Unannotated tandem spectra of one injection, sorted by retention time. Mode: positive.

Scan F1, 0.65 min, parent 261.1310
{"peaks": [[220.0175, 100], [242.0090, 89], [148.0271, 78], [238.0451, 75], [167.0390, 69], [114.0552, 67], [221.0644, 67], [145.0168, 64], [225.0340, 64], [177.0450, 56], [178.9917, 56], [208.0564, 53], [216.0628, 53], [237.0219, 53]]}

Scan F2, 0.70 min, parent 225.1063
{"peaks": [[131.0180, 100], [203.0214, 97], [212.0646, 94], [207.0578, 81], [126.0645, 78], [113.9643, 72], [91.9939, 64], [179.9556, 58], [150.0306, 50], [115.0008, 47], [190.9597, 47]]}

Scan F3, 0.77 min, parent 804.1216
{"peaks": [[183.0990, 100], [644.0056, 28], [184.0989, 24], [181.0827, 16], [396.4563, 11], [472.9552, 11], [577.5158, 10], [422.0280, 9], [511.0086, 9], [174.0759, 8], [657.1638, 8], [605.0021, 8], [287.0543, 8], [381.9704, 8]]}

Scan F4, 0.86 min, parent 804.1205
{"peaks": [[183.1000, 100], [644.0131, 22], [181.0843, 21], [184.1015, 14], [182.0889, 7], [567.0669, 5], [407.0802, 4], [664.2042, 4], [633.5353, 4], [410.4644, 4], [557.5259, 4], [615.0189, 4], [185.0420, 4], [359.9950, 4]]}

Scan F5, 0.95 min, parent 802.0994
{"peaks": [[183.0980, 100], [181.0853, 58], [644.0173, 22], [184.1035, 15], [454.9199, 9], [597.9423, 7], [331.4002, 6], [522.9803, 6], [645.0204, 6], [273.0652, 6], [353.1171, 6], [668.1262, 5], [258.9189, 5], [459.0088, 5]]}

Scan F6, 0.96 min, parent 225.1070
{"peaks": [[225.1089, 100], [179.0869, 17], [137.9616, 12], [157.9727, 9], [105.0429, 8], [221.0366, 7], [190.9665, 5]]}

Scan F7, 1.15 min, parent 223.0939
{"peaks": [[223.0955, 100], [157.9866, 4], [197.0000, 3], [145.0971, 3], [179.0263, 3], [216.9754, 3], [135.0982, 3], [132.0778, 3], [152.0448, 2], [177.0483, 2]]}

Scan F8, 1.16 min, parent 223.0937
{"peaks": [[223.0955, 100], [213.0365, 8], [166.0585, 8], [196.2022, 7], [98.9866, 7], [196.0205, 7], [195.0456, 6], [177.0978, 5], [178.0864, 5], [123.0732, 5], [161.0984, 5], [179.0671, 5], [191.0343, 4], [198.2389, 4]]}

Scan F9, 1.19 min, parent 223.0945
{"peaks": [[223.0954, 100], [187.0611, 7], [128.9899, 7], [181.1238, 6], [147.0867, 5], [194.0092, 5], [207.0975, 5], [177.0971, 5], [150.9687, 5], [112.9897, 4], [187.1022, 3], [191.0307, 3]]}

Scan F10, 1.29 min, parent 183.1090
{"peaks": [[165.0923, 100], [125.0615, 96], [99.0449, 61], [119.0834, 49], [155.1106, 42], [131.9718, 33], [141.9571, 31], [106.9448, 27], [113.9629, 25], [123.0796, 24], [140.9643, 23], [148.9755, 23], [137.0941, 20], [177.9785, 18]]}

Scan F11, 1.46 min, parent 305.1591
{"peaks": [[305.1546, 100], [241.0365, 9], [275.0072, 9], [154.0735, 9], [245.0577, 9], [264.9152, 9], [303.1734, 8], [235.0399, 7], [243.0576, 7], [161.0600, 7], [257.0670, 7], [285.0635, 6], [225.1224, 6], [193.0841, 5]]}

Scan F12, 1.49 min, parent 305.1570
{"peaks": [[305.1595, 100], [137.0596, 20], [121.0628, 7], [130.0670, 5], [221.0746, 5]]}

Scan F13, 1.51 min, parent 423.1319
{"peaks": [[291.0875, 100], [139.0361, 48], [223.0967, 36], [123.0431, 22], [292.0681, 12], [292.0882, 10], [278.9610, 9], [327.0845, 9], [165.0530, 8], [225.1190, 8], [365.1483, 8], [421.1961, 8], [167.0605, 8], [147.0446, 7]]}

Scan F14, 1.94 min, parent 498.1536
{"peaks": [[185.0822, 100], [239.1206, 59], [115.0384, 44], [251.1369, 44], [360.9413, 39], [85.0274, 38], [243.0555, 38], [377.1732, 37], [384.0546, 37], [495.1459, 35], [317.2028, 34], [227.1008, 32], [154.0576, 31], [155.0655, 31]]}

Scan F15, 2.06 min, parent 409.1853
{"peaks": [[409.1864, 100], [365.1462, 30], [279.0288, 10], [273.9756, 9], [291.0247, 9], [233.0733, 7], [277.0910, 7], [311.0832, 7], [371.2001, 7], [395.1010, 7], [202.0440, 7], [223.0829, 7], [128.0623, 6], [127.1281, 6]]}

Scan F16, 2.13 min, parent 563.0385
{"peaks": [[293.0146, 100], [349.1298, 12], [323.1402, 11], [295.1642, 11], [295.1160, 9], [294.0146, 9], [311.0244, 8], [387.1808, 8], [283.1677, 8], [313.1626, 7], [477.9978, 7], [425.4509, 6], [295.0828, 6], [326.9829, 6]]}

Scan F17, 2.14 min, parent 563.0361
{"peaks": [[293.0155, 100], [295.1150, 14], [156.0102, 13], [294.0156, 11], [307.1220, 10], [293.1388, 9], [446.0063, 9], [295.0739, 8], [561.1597, 8], [353.1565, 8], [369.0203, 8], [295.0108, 7], [193.0589, 7], [433.0337, 7]]}

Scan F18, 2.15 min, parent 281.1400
{"peaks": [[281.1373, 100], [173.0223, 21], [160.0584, 12], [251.1239, 12], [263.0902, 12], [247.1616, 12], [162.9663, 11], [163.0396, 11], [279.1147, 11], [110.9740, 10], [218.1557, 10], [222.0871, 10], [177.0734, 10], [205.0398, 10]]}

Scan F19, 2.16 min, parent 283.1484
{"peaks": [[281.1411, 100], [265.1357, 93], [207.0906, 75], [219.0283, 56], [111.0825, 53], [160.0840, 49], [221.0770, 49], [266.1444, 49], [267.1835, 47], [221.0188, 42], [194.1059, 40], [167.0663, 39], [247.1421, 39], [209.7909, 35]]}

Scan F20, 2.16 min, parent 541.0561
{"peaks": [[271.0321, 100], [156.0095, 33], [272.0345, 15], [281.1341, 12], [273.0285, 9], [283.1118, 8], [159.0123, 6], [269.1335, 6], [81.0368, 6], [157.0114, 5], [283.1745, 5], [293.1331, 5], [359.0825, 5], [538.1702, 5]]}

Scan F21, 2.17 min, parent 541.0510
{"peaks": [[271.0345, 100], [156.0108, 77], [272.0344, 27], [273.0266, 17], [283.1170, 12], [269.1338, 10], [158.0215, 9], [281.1367, 9], [278.9157, 8], [157.0182, 7], [341.1265, 7], [516.5096, 7], [539.1855, 7], [294.0063, 6]]}

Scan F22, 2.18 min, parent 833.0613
{"peaks": [[293.0141, 100], [295.0080, 12], [563.0520, 10], [294.0193, 9], [596.7303, 6], [829.0600, 6], [211.0879, 6], [211.0710, 5], [367.0114, 5], [414.9262, 5], [642.0690, 5], [349.0652, 5], [327.0669, 5], [565.0432, 5]]}

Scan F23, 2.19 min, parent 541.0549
{"peaks": [[271.0318, 100], [156.0101, 39], [272.0283, 20], [283.1559, 14], [273.0302, 11], [157.0196, 9], [211.0933, 8], [281.1347, 6], [323.1017, 6], [539.1836, 5], [445.3045, 5], [203.0415, 5], [293.0078, 5], [381.0861, 5]]}

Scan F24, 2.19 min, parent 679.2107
{"peaks": [[409.1807, 100], [410.1823, 39], [271.0343, 13], [287.0367, 13], [542.1937, 11], [151.0376, 11], [541.1918, 10], [334.0947, 10], [553.6228, 10], [307.1726, 10], [407.1686, 9], [235.0135, 9], [596.0879, 9], [156.0110, 8]]}

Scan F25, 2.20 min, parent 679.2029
{"peaks": [[409.1821, 100], [410.1832, 14], [521.9019, 13], [495.0670, 12], [382.0356, 11], [405.1467, 11], [478.9762, 11], [263.1093, 11], [271.0419, 10], [477.5805, 10], [354.1051, 10], [495.0977, 10], [325.1486, 9], [349.1319, 9]]}

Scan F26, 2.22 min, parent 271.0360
{"peaks": [[156.0112, 100], [271.0326, 44], [108.0435, 14], [157.0118, 6], [116.0291, 5], [92.0487, 4], [109.0482, 1], [158.0058, 1]]}

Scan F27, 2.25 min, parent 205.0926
{"peaks": [[205.0927, 100], [183.0797, 18], [184.0522, 12], [150.0187, 11], [139.0503, 9], [158.9950, 8], [161.0610, 8], [181.9563, 8], [123.0867, 7], [146.9930, 7], [182.9849, 7], [186.0593, 7], [156.0052, 6], [174.9470, 6]]}

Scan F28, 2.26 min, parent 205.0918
{"peaks": [[205.0910, 100], [183.0767, 30], [161.0648, 27], [163.0685, 11], [185.0506, 10], [139.0458, 9], [91.0554, 8], [182.0137, 8], [195.0770, 7], [148.0616, 7], [145.0138, 6], [109.0671, 6], [177.0385, 6], [145.0448, 5]]}

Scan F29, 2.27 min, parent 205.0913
{"peaks": [[205.0910, 100], [183.0755, 20], [181.0378, 11], [145.0174, 7], [161.0640, 6], [153.0471, 5], [184.0733, 5], [121.0877, 4], [126.0420, 4], [160.0847, 4], [197.0603, 4], [182.0709, 3], [154.0547, 3], [159.0610, 3]]}

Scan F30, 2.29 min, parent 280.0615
{"peaks": [[258.0626, 100], [225.0473, 96], [222.0412, 60], [95.0872, 58], [213.0672, 52], [174.0790, 50], [251.1354, 50], [261.1290, 50], [265.1431, 48], [124.0865, 46], [191.0834, 46], [171.0285, 44], [278.1765, 44], [109.0672, 42]]}

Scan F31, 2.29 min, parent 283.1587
{"peaks": [[281.1367, 100], [265.1407, 69], [243.0614, 29], [225.1041, 22], [164.0288, 20], [253.0384, 19], [159.1118, 18], [223.1366, 16], [223.0930, 14], [249.1779, 14], [106.0722, 12], [249.1123, 11], [280.2164, 10]]}

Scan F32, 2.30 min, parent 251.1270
{"peaks": [[251.1254, 100], [168.0725, 12], [216.0296, 11], [162.9983, 11], [125.0886, 9], [177.0908, 9], [143.0249, 9], [219.0220, 8], [135.0690, 8], [173.0934, 6], [237.0654, 6]]}

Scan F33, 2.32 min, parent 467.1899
{"peaks": [[467.1922, 100], [281.1303, 9], [225.0830, 5], [208.0246, 4], [211.0794, 4], [285.0037, 4], [128.0664, 4], [214.0853, 4], [115.0420, 3], [163.1367, 3], [170.0105, 3], [272.1045, 3], [347.1500, 3], [192.0895, 3]]}

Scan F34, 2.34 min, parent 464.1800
{"peaks": [[265.1495, 100], [127.0390, 38], [321.0964, 29], [266.1393, 27], [152.0624, 25], [237.0567, 25], [247.0639, 21], [279.0956, 21], [314.1728, 21], [137.0639, 21], [227.0229, 21], [277.0644, 21], [452.6670, 21], [420.1757, 20]]}

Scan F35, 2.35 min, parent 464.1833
{"peaks": [[265.1430, 100], [133.0502, 65], [211.0901, 54], [115.0393, 38], [364.0984, 38], [157.1071, 37], [317.1433, 35], [246.0655, 33], [235.0126, 32], [303.0822, 30], [399.2048, 30], [192.1094, 29], [421.0934, 29], [443.2538, 29]]}

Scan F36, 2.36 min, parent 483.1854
{"peaks": [[483.1823, 100], [283.1531, 7], [481.2199, 7], [480.7368, 7], [343.0984, 6], [428.0677, 6], [297.1193, 5], [371.0995, 5], [117.0880, 5], [443.0185, 5], [256.0358, 5], [325.1152, 5], [156.0094, 4], [416.1435, 4]]}

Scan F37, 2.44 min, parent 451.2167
{"peaks": [[451.2175, 100], [393.2090, 12], [449.2033, 11], [281.1399, 9], [449.2497, 8], [389.1547, 7], [259.0891, 7], [285.1222, 6], [296.1636, 6], [345.1252, 6], [258.0679, 6], [275.1195, 6], [152.0688, 6], [195.0377, 6]]}

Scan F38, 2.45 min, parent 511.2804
{"peaks": [[511.2736, 100], [267.1550, 28], [283.1473, 7], [268.1611, 7], [266.1419, 7], [281.1385, 6], [327.0889, 6], [393.1275, 5], [156.0113, 5], [254.0426, 5], [265.1403, 5], [284.1408, 5], [509.7659, 5], [315.1418, 4]]}

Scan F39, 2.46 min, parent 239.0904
{"peaks": [[239.0896, 100], [165.0911, 10], [236.0610, 10], [121.0651, 8], [135.0763, 7], [168.0754, 6], [161.0561, 6], [189.0115, 5], [158.9906, 5], [186.1010, 5], [223.1371, 5], [111.0423, 5], [148.0342, 4], [223.1950, 4]]}

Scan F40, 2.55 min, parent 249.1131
{"peaks": [[249.1153, 100], [204.0770, 5], [128.0609, 5], [144.0571, 4], [159.0793, 4], [231.1232, 4], [173.0976, 4], [199.0739, 4], [233.1022, 4], [216.0146, 4], [163.1190, 4], [203.0706, 4], [224.0674, 3], [81.0645, 3]]}

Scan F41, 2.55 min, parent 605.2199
{"peaks": [[605.2230, 100], [323.1473, 9], [602.2121, 6], [585.8735, 6], [305.1369, 6], [327.0216, 6], [492.1635, 6], [603.2040, 6], [536.6077, 5], [379.1340, 5], [317.0799, 5], [331.6751, 5], [439.0901, 5], [602.7211, 4]]}

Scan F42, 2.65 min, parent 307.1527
{"peaks": [[307.1550, 100], [305.1360, 19], [289.1328, 9], [179.0704, 9], [282.1202, 8], [197.0739, 7], [211.0947, 7], [95.0668, 7], [202.0526, 7], [169.1100, 6], [181.1212, 6], [207.1376, 6], [283.0590, 6], [256.0753, 6]]}

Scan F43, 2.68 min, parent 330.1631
{"peaks": [[330.1600, 100], [308.1552, 14], [155.1052, 12], [175.1211, 11], [311.1302, 10], [311.1921, 9], [312.1300, 9], [251.1057, 8], [235.0601, 7], [237.0917, 7], [210.0670, 7], [211.0684, 6], [217.1069, 6], [258.0807, 6]]}

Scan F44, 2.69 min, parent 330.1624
{"peaks": [[330.1620, 100], [311.1281, 8], [133.1030, 8], [205.0662, 7], [175.1158, 7], [265.1170, 7], [174.0683, 6], [237.0984, 6], [237.0682, 6], [193.1294, 6], [297.1700, 6], [285.1165, 5], [194.0975, 5], [281.2455, 5]]}

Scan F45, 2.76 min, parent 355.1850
{"peaks": [[355.1847, 100], [353.1905, 17], [265.1042, 6], [310.1294, 5], [247.0818, 5], [149.0882, 4], [303.1025, 4], [311.1006, 4], [248.0668, 4], [265.1462, 4], [271.1072, 4], [81.0415, 3], [161.0658, 3], [210.0902, 3]]}

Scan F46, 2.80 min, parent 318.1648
{"peaks": [[318.1628, 100], [316.1597, 14], [182.1169, 11], [246.1554, 10], [274.0604, 10], [236.0720, 9], [192.9611, 8], [188.1388, 8], [208.0269, 8], [261.1170, 8], [191.0235, 7], [289.0813, 7], [151.0454, 7], [271.0706, 7]]}

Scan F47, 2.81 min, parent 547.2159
{"peaks": [[547.2180, 100], [285.1300, 21], [267.1555, 16], [544.2026, 9], [245.0682, 7], [286.1370, 6], [305.1358, 6], [545.2506, 6], [545.2109, 6], [544.7078, 6], [319.1080, 5], [109.0261, 5], [225.0993, 4], [273.0349, 4]]}

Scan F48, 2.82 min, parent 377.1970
{"peaks": [[377.1985, 100], [183.1026, 3], [374.7021, 3], [227.0895, 3], [375.2159, 3], [221.0641, 2], [149.0107, 2], [285.9583, 2], [194.1143, 2], [161.0777, 2], [275.1652, 2], [362.2517, 2], [319.0989, 2], [175.0271, 2]]}

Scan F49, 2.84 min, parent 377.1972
{"peaks": [[377.1965, 100], [352.6776, 4], [250.1720, 3], [181.0488, 3], [374.6848, 3], [375.1841, 3], [360.1758, 3], [195.1218, 2], [162.0691, 2], [120.0419, 2], [291.0865, 2], [367.1666, 2], [329.1306, 2], [375.2397, 2]]}

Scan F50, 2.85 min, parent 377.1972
{"peaks": [[377.1977, 100], [374.6888, 5], [227.0612, 5], [375.1876, 4], [345.0876, 4], [125.0650, 4], [366.1933, 3], [81.0452, 3], [305.0958, 3], [362.0052, 3], [287.1124, 3], [133.0839, 3], [247.0148, 3], [281.0737, 3]]}

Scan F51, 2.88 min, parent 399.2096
{"peaks": [[399.2094, 100], [396.6965, 9], [397.2076, 5], [89.0585, 3], [265.1064, 2], [282.0794, 2], [217.0640, 2], [318.1140, 2], [375.2169, 2], [239.0795, 2], [274.1185, 2], [137.0596, 2], [362.1862, 2], [109.0990, 1]]}

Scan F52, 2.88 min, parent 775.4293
{"peaks": [[775.4281, 100], [771.4813, 2], [89.0583, 1], [385.1140, 1], [476.1862, 1], [283.1057, 1], [422.1024, 1], [746.1623, 1], [292.9135, 1], [347.0100, 1], [367.1423, 1], [408.0524, 1], [569.6224, 1], [297.1273, 1]]}

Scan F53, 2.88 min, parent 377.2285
{"peaks": [[89.0592, 100], [133.0841, 91], [177.1130, 66], [145.0867, 35], [214.1298, 31], [151.0938, 22], [101.0587, 21], [283.1728, 20], [197.0403, 19], [131.0007, 17], [239.1488, 17], [170.1055, 16], [134.0878, 16], [87.0460, 16]]}

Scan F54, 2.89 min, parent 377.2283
{"peaks": [[89.0604, 100], [133.0865, 75], [189.1180, 39], [177.1150, 39], [139.0880, 20], [101.0567, 19], [233.1367, 18], [236.1447, 17], [283.1776, 16], [321.2058, 16], [131.0691, 15], [134.0906, 14], [194.0902, 14], [87.0444, 13]]}

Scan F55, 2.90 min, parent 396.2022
{"peaks": [[396.2015, 100], [167.0656, 11], [374.1862, 11], [211.0945, 8], [388.2138, 7], [207.0542, 6], [307.1007, 6], [133.0864, 5], [251.0840, 5], [394.1976, 5], [234.0733, 5], [277.1627, 4], [163.1163, 4], [177.1118, 4]]}

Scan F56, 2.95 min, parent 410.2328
{"peaks": [[133.0846, 100], [89.0605, 97], [393.2028, 33], [410.2304, 25], [177.1125, 24], [349.1796, 22], [361.1834, 22], [211.0944, 19], [188.0994, 18], [225.1213, 18], [195.1096, 17], [203.1087, 15], [350.2005, 15], [144.0768, 14]]}

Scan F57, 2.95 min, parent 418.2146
{"peaks": [[418.2150, 100], [205.0874, 33], [173.0611, 15], [89.0574, 14], [217.0849, 12], [167.0681, 11], [265.1069, 10], [235.1021, 10], [410.2356, 10], [133.0875, 10], [190.0612, 9], [203.0647, 8], [263.0731, 8], [204.0789, 7]]}

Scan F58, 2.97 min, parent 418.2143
{"peaks": [[418.2140, 100], [167.0686, 15], [89.0597, 13], [401.1542, 10], [87.0447, 10], [205.0855, 10], [133.0835, 10], [173.0641, 9], [217.0889, 8], [393.2093, 7], [336.0969, 7], [410.2313, 6], [211.0947, 6], [277.1061, 6]]}

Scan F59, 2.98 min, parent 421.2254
{"peaks": [[421.2242, 100], [419.2214, 14], [418.7166, 13], [205.0861, 12], [167.0742, 10], [235.0972, 10], [89.0599, 8], [217.0851, 8], [173.0574, 6], [133.0843, 6], [265.1088, 5], [223.0981, 5], [145.0681, 4], [213.0989, 4]]}

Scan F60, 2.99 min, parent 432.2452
{"peaks": [[133.0851, 100], [89.0584, 65], [177.1135, 37], [349.2006, 24], [305.1606, 22], [393.2267, 17], [90.0641, 16], [247.1388, 15], [237.1525, 14], [195.1443, 13], [405.1970, 13], [221.1348, 12], [168.1066, 12], [107.0687, 12]]}

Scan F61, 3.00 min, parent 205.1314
{"peaks": [[205.1287, 100], [178.1168, 19], [137.9811, 7], [178.0889, 6], [193.0805, 6], [203.0636, 6], [193.0978, 6], [159.0817, 6], [123.0767, 4], [140.9980, 4], [98.9859, 4], [186.0532, 4], [189.0568, 4], [145.0634, 4]]}

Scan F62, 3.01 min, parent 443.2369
{"peaks": [[443.2369, 100], [440.7267, 8], [441.2295, 4], [440.2295, 4], [432.2436, 3], [133.0875, 2], [89.0594, 1], [441.7319, 1], [405.2094, 1], [432.7549, 1], [393.2118, 1], [437.2405, 1], [251.0839, 1], [305.1647, 1]]}

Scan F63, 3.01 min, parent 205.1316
{"peaks": [[205.1336, 100], [178.1196, 18], [147.0451, 13], [194.0872, 12], [173.0478, 10], [181.9492, 10], [149.0241, 9], [149.0980, 8], [145.0932, 7], [121.1032, 6], [123.0804, 6], [179.1250, 6], [196.1295, 5]]}

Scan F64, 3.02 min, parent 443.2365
{"peaks": [[443.2353, 100], [440.7289, 12], [432.2448, 6], [441.2281, 4], [440.2260, 4], [89.0616, 2], [133.0864, 2], [441.7275, 1], [333.1247, 1], [189.0427, 1], [361.1805, 1], [433.7580, 1], [251.0499, 1], [418.7296, 1]]}

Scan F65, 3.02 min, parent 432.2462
{"peaks": [[89.0598, 100], [133.0872, 43], [393.2069, 25], [177.1107, 19], [166.0908, 18], [305.1519, 15], [144.0730, 14], [173.0805, 14], [405.2096, 11], [87.0414, 11], [361.1835, 11], [189.1152, 10], [313.1769, 8], [208.0905, 8]]}

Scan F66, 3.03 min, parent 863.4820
{"peaks": [[863.4859, 100], [351.2266, 2], [385.2288, 2], [842.5114, 2], [133.0877, 2], [195.0714, 2], [504.5576, 2], [479.0797, 2], [560.1408, 2], [651.5857, 2], [849.1652, 2], [549.2012, 2], [734.6299, 2], [772.6032, 2]]}

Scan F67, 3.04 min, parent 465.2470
{"peaks": [[465.2507, 100], [462.2423, 20], [462.7407, 15], [89.0588, 8], [194.1027, 5], [454.2552, 4], [463.2580, 4], [210.1151, 3], [328.1428, 3], [387.2017, 3], [463.2101, 3], [281.1744, 3], [207.0550, 2], [393.2126, 2]]}

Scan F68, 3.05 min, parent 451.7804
{"peaks": [[133.0844, 100], [89.0586, 88], [177.1104, 56], [449.2316, 39], [405.2163, 32], [443.2666, 31], [349.1856, 28], [192.1168, 21], [261.1316, 16], [247.1346, 16], [437.2437, 15], [393.2039, 14], [450.2212, 14], [239.1430, 14]]}

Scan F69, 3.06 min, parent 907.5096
{"peaks": [[907.5089, 100], [412.0242, 2], [652.6505, 2], [248.0580, 1], [281.1053, 1], [309.1612, 1], [416.2632, 1], [538.5680, 1], [239.1483, 1], [371.0360, 1], [504.6655, 1], [577.2390, 1], [712.1653, 1], [638.5391, 1]]}

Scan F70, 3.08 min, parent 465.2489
{"peaks": [[465.2487, 100], [462.2390, 14], [462.7442, 11], [454.2563, 4], [463.2487, 3], [89.0559, 2], [454.7603, 2], [210.1204, 2], [133.0881, 2], [463.7382, 2], [349.1805, 1], [203.1070, 1], [305.1578, 1], [216.1123, 1]]}

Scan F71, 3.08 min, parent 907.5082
{"peaks": [[907.5106, 100], [405.1589, 5], [452.1006, 5], [661.5715, 5], [904.5374, 5], [470.8972, 5], [367.0004, 5], [442.0763, 5], [904.5750, 5], [421.2081, 5], [486.0757, 5], [277.0984, 5], [325.1708, 5], [603.1312, 5]]}

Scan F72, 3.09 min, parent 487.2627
{"peaks": [[487.2618, 100], [484.2539, 16], [484.7529, 11], [485.2535, 6], [133.0847, 5], [476.2701, 5], [89.0586, 2], [177.1131, 2], [476.7735, 2], [454.7648, 2], [485.7614, 1], [393.2128, 1], [437.2380, 1], [335.1929, 1]]}

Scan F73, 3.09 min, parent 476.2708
{"peaks": [[89.0598, 100], [133.0866, 75], [476.2724, 33], [177.1124, 25], [437.2384, 25], [393.2165, 22], [221.1407, 21], [349.1805, 20], [405.2110, 17], [144.0769, 15], [172.0907, 14], [203.1048, 13], [145.0866, 13], [394.2161, 12]]}

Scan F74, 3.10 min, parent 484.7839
{"peaks": [[476.7758, 100], [177.1129, 93], [203.1072, 86], [89.0596, 83], [476.2699, 74], [483.2579, 68], [462.7475, 61], [437.2348, 60], [454.2542, 55], [216.1158, 50], [393.1897, 50], [365.1813, 49], [166.0900, 45], [181.0249, 42]]}

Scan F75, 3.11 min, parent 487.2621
{"peaks": [[487.2613, 100], [484.2538, 23], [484.7562, 12], [476.2699, 6], [485.2520, 6], [476.7713, 4], [133.0870, 2], [89.0591, 2], [477.2682, 2], [393.2078, 1], [145.0851, 1], [462.2430, 1], [481.2626, 1], [150.0742, 1]]}

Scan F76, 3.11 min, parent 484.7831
{"peaks": [[89.0594, 100], [476.2748, 100], [133.0841, 98], [476.7718, 87], [177.1127, 77], [449.2416, 64], [87.0435, 61], [207.0560, 61], [437.2409, 60], [481.2864, 58], [462.2411, 52], [393.2088, 51], [305.1574, 50], [189.0434, 48]]}

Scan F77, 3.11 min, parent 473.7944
{"peaks": [[133.0867, 100], [89.0590, 79], [393.2082, 33], [177.1153, 29], [405.2159, 27], [166.0938, 24], [172.0885, 24], [465.2966, 23], [437.2406, 20], [449.2387, 19], [221.1353, 19], [173.0832, 16], [101.0588, 16], [357.1980, 13]]}

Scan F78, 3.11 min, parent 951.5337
{"peaks": [[951.5326, 100], [453.2337, 4], [430.0526, 3], [848.1143, 3], [947.5675, 3], [341.0817, 3], [878.1559, 3], [407.0928, 3], [732.1086, 3], [752.1203, 3], [678.0732, 2], [754.7595, 2], [132.9882, 2], [267.1740, 2]]}

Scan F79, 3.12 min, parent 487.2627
{"peaks": [[487.2639, 100], [484.2560, 17], [484.7559, 11], [476.2712, 7], [476.7734, 3], [133.0855, 2], [485.2532, 2], [177.1146, 2], [481.2598, 2], [89.0587, 2], [231.1105, 1], [454.2628, 1], [485.2843, 1], [188.1019, 1]]}

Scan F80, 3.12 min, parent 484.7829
{"peaks": [[476.2692, 100], [476.7749, 57], [477.2748, 54], [89.0570, 48], [133.0847, 45], [483.2542, 41], [207.0484, 38], [477.7683, 35], [305.1475, 34], [393.2101, 34], [195.1233, 33], [221.1367, 31], [277.0981, 30], [335.1468, 29]]}

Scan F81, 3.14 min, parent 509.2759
{"peaks": [[509.2744, 100], [506.2679, 22], [506.7664, 19], [507.2687, 9], [498.2860, 7], [181.0498, 5], [133.0855, 4], [251.0821, 3], [499.2927, 3], [498.7802, 2], [89.0617, 2], [291.1545, 2], [207.0538, 2], [134.0891, 2]]}

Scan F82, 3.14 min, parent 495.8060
{"peaks": [[89.0602, 100], [133.0872, 88], [177.1125, 48], [493.2631, 48], [494.2506, 36], [437.2339, 28], [349.1865, 27], [195.1253, 17], [101.0589, 16], [393.2063, 15], [291.1633, 14], [481.2567, 14], [87.0453, 14], [487.8187, 14]]}

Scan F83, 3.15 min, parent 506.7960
{"peaks": [[89.0586, 100], [498.2963, 48], [133.0809, 45], [437.2361, 38], [261.1347, 27], [498.7937, 24], [349.2018, 24], [499.2996, 24], [181.0515, 22], [449.2437, 21], [207.0515, 20], [265.1660, 19], [217.1212, 18], [145.0164, 17]]}

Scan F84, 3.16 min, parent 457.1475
{"peaks": [[457.1494, 100], [454.2920, 18], [295.0992, 14], [455.2632, 12], [249.1285, 11], [99.0376, 10], [268.1545, 9], [321.1490, 8], [307.0773, 8], [222.1020, 8], [133.0903, 7], [309.1897, 7], [313.1080, 7], [229.1075, 7]]}

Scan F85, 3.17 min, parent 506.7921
{"peaks": [[89.0597, 100], [133.0847, 97], [498.2830, 56], [101.0573, 28], [393.2118, 26], [313.1758, 25], [305.1342, 22], [251.0766, 21], [305.1599, 20], [437.2398, 19], [292.0907, 18], [181.0506, 16], [228.0854, 16], [357.2083, 16]]}

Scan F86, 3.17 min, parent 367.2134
{"peaks": [[367.2083, 100], [251.1248, 32], [365.1976, 17], [293.1396, 8], [195.1042, 7], [175.0418, 7], [252.1322, 7], [309.1698, 7], [111.0435, 6], [249.1013, 6], [325.0748, 6], [302.1047, 5], [177.0102, 5], [266.1410, 5]]}

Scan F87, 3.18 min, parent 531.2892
{"peaks": [[531.2881, 100], [528.2757, 15], [528.7874, 9], [529.2827, 5], [520.2955, 4], [520.8015, 3], [133.0874, 3], [89.0604, 2], [177.1100, 2], [207.0572, 2], [225.1195, 2], [305.1330, 2], [306.1306, 1], [393.2045, 1]]}

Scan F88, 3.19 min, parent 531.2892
{"peaks": [[531.2895, 100], [528.2777, 14], [528.7814, 11], [520.2962, 6], [529.2837, 5], [89.0588, 4], [520.8009, 4], [133.0846, 2], [177.1099, 2], [521.2920, 2], [529.7883, 2], [437.2267, 1], [317.1592, 1], [493.2583, 1]]}

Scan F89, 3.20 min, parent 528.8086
{"peaks": [[520.8019, 100], [520.2977, 94], [133.0871, 52], [216.1217, 30], [207.0553, 29], [305.1216, 26], [225.1194, 24], [450.2372, 23], [194.1064, 22], [476.2895, 21], [525.2864, 21], [269.1536, 19], [387.6748, 18], [517.8187, 18]]}

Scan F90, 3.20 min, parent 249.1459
{"peaks": [[249.1459, 100], [163.0099, 11], [239.0930, 10], [130.0446, 10], [239.0486, 9], [109.0997, 8], [223.0175, 8], [112.9868, 7], [213.1211, 7], [185.0889, 7], [145.1022, 6], [160.0632, 6], [179.0128, 6], [223.1278, 6]]}

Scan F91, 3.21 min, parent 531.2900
{"peaks": [[531.2880, 100], [528.2790, 11], [528.7846, 9], [529.2809, 5], [520.2952, 4], [520.8025, 4], [133.0852, 3], [89.0589, 3], [177.1143, 3], [291.1536, 2], [349.1833, 2], [521.2982, 2], [406.2262, 2], [333.1381, 1]]}
